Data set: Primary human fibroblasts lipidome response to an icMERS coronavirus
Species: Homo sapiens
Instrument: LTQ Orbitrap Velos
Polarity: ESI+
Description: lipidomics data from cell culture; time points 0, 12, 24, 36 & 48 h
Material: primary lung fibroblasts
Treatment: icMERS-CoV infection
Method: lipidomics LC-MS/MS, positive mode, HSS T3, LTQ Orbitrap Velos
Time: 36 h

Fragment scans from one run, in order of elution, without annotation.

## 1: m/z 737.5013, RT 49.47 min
strong (>30%): 184.073
medium (5-30%): 185.077 552.506 596.473 639.435 340.321
weak (<5%): 487.158 428.800 148.827 281.987 303.875 347.266 142.865

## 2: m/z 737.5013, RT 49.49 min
strong (>30%): 552.563 596.550
medium (5-30%): 551.448 183.973 639.494 595.521 679.677 719.669

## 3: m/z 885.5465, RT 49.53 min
strong (>30%): 282.991 625.594 603.622
medium (5-30%): 643.652

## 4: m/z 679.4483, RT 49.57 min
strong (>30%): 623.486
medium (5-30%): 184.038 567.415
weak (<5%): 185.030 607.540

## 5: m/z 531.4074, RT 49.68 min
strong (>30%): 345.204 513.454 273.150
medium (5-30%): 291.147 111.075 475.361
weak (<5%): 512.695 185.168 167.144

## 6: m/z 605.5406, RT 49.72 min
strong (>30%): 266.236 265.202 267.281 587.639
medium (5-30%): 531.683 247.249 323.302 321.317 248.189 322.302 588.601 549.534 547.558 162.986 530.646 545.575 135.992 149.186 135.043 137.162 165.150 569.531 192.216 150.144 369.294 177.112
weak (<5%): 543.606 153.062 548.697 178.183 342.328 474.438 304.278 495.418 182.094 546.557

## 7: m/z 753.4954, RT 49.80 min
strong (>30%): 184.015 695.594 694.517 735.723 706.628 718.380 736.715 582.021 612.695
medium (5-30%): 629.807 677.732 621.514 570.580 672.841 623.450 676.591 672.039 663.816 325.329 745.206 653.655 628.773 569.949 690.789 537.648 665.711 483.654 573.329 648.616 256.106 655.757 432.447 184.986 647.585 642.584 666.678

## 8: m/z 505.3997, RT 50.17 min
strong (>30%): 487.500 488.446
medium (5-30%): 447.333 497.006 486.796 445.452 469.554 459.788 281.337 484.436 417.391 379.353 489.220 297.216 475.448
weak (<5%): 463.552 347.399 165.076 311.660 375.209 267.333 478.073 266.283 235.254 137.164 349.100

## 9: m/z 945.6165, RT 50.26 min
strong (>30%): 627.714 319.095 886.081 926.953 928.322 703.626 484.399 887.774 910.756 843.844 515.780
medium (5-30%): 344.325 605.190 638.835 641.401 287.195 673.883 833.763 547.477 640.791 341.290 660.422 828.989 929.402 759.869 363.312 609.455 477.298 624.742 576.741 776.501 710.661 827.612 483.451 889.609 814.817

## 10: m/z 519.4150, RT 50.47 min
strong (>30%): 501.579
medium (5-30%): 502.529 510.342 461.371 431.388 474.558 503.309
weak (<5%): 445.485 511.508 287.272 392.406 399.705 357.383

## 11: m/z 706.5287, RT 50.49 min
strong (>30%): 184.073
medium (5-30%): 185.077 186.078 125.000

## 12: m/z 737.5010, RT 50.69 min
strong (>30%): 639.440
medium (5-30%): 184.073 327.174 299.143 345.184
weak (<5%): 661.436 605.374
